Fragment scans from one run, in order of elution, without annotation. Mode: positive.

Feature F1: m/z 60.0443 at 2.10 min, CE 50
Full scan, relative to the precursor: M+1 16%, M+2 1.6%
43.018  325, 60.044  999

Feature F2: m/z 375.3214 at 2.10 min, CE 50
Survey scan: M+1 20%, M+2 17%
103.749  892, 142.668  909, 270.226  999, 347.346  883, 356.117  942

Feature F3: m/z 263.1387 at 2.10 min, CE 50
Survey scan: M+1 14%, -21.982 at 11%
60.081  999, 76.013  459, 130.065  631, 132.044  843, 158.060  622, 176.071  671, 189.119  427, 204.066  584, 228.201  459, 263.141  813

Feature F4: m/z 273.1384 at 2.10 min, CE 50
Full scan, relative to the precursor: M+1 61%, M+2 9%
65.915  388, 167.073  758, 180.081  999, 209.231  430, 273.139  831

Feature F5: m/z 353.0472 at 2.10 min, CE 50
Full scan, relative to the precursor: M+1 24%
70.977  152, 96.936  122, 271.076  416, 353.047  999

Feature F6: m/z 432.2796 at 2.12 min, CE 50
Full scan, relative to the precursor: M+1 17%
53.602  824, 57.326  874, 71.512  810, 205.284  999

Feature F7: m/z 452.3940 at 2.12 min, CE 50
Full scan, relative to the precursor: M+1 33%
89.060  999, 122.853  444, 148.061  435, 204.804  390

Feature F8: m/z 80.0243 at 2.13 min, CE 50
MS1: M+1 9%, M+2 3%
63.998  144, 80.025  999

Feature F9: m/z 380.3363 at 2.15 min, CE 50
72.932  506, 80.078  423, 82.065  494, 264.269  999, 358.712  500

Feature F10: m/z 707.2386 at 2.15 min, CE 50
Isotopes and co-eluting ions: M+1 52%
114.103  987, 194.818  999, 380.687  949, 497.148  974, 568.320  941

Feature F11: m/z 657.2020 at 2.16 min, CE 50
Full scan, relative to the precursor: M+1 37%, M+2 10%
78.249  938, 291.393  970, 340.556  999

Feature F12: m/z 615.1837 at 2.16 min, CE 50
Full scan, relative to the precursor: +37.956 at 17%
481.131  87, 482.131  108, 496.149  478, 497.154  774, 498.149  182, 540.082  68, 556.172  703, 557.164  183, 615.183  999

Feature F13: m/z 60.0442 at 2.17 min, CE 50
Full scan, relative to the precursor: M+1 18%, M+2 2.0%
43.018  301, 60.044  999

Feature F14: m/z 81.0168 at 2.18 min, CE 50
45.038  34, 63.007  102, 65.994  148, 72.053  34, 81.017  999

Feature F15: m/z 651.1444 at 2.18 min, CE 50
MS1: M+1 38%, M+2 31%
118.020  97, 481.110  144, 482.119  308, 483.123  567, 496.142  161, 497.143  557, 498.150  379, 541.131  290, 542.141  293, 555.139  134, 556.156  135, 557.165  578, 592.128  218, 600.147  150, 609.957  134, 615.170  999, 616.175  127, 651.149  281

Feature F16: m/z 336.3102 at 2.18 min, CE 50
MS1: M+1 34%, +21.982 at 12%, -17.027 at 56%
170.276  991, 179.264  875, 196.412  999

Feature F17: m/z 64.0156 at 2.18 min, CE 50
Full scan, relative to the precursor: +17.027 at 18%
42.151  999, 57.654  869

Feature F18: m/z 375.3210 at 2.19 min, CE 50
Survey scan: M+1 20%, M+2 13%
54.403  999, 57.832  905, 58.533  882, 59.562  802, 81.158  810, 297.908  997

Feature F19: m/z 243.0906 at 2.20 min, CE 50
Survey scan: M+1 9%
53.138  102, 60.056  999, 63.586  108, 87.436  102, 116.656  97, 119.060  159

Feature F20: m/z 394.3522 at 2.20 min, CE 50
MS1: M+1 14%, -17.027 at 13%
69.923  772, 118.066  948, 143.945  767, 203.042  822, 230.921  916, 323.255  999

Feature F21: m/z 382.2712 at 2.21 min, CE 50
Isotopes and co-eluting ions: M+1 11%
116.058  999, 261.927  936, 324.288  968, 343.331  868

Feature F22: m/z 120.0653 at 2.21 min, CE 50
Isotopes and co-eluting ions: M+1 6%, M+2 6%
58.065  999, 70.054  112, 120.065  630

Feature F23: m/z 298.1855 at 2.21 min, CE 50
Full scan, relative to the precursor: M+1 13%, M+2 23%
53.022  940, 56.921  883, 104.977  999, 136.062  919

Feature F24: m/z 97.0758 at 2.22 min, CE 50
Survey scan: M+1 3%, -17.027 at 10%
56.049  35, 97.076  999

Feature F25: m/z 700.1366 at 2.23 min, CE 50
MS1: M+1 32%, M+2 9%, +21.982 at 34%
87.781  874, 94.252  951, 141.919  999, 153.172  929, 273.280  913

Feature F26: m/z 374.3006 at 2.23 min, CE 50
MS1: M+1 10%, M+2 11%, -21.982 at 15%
55.954  920, 70.923  897, 131.243  925, 176.525  999, 208.245  903

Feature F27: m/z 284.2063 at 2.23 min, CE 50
92.758  999, 113.042  898, 151.270  885, 167.818  875

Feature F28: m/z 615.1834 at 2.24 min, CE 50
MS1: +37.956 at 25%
152.817  75, 180.917  72, 372.124  76, 481.129  136, 482.129  183, 496.149  548, 497.156  683, 498.149  217, 556.170  695, 557.165  227, 560.547  89, 615.182  999

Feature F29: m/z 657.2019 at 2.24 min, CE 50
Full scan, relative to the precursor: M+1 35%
76.857  999, 89.622  877, 95.065  892, 106.274  932, 170.143  890, 174.277  847, 412.332  974

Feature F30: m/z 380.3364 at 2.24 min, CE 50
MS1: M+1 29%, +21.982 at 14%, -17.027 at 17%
213.098  735, 264.268  999, 297.130  875, 333.682  655

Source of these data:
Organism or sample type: Homo sapiens (uninfected)
Instrument: Thermo Orbitrap Exploris 240
Run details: time: 12 h; material: red blood cells; health: uninfected; treatment: vehicle (DMSO); chromatography: HILIC; Atlantis Premier BEH Z-HILIC (100 x 2.1mm, 1.7um)
Title: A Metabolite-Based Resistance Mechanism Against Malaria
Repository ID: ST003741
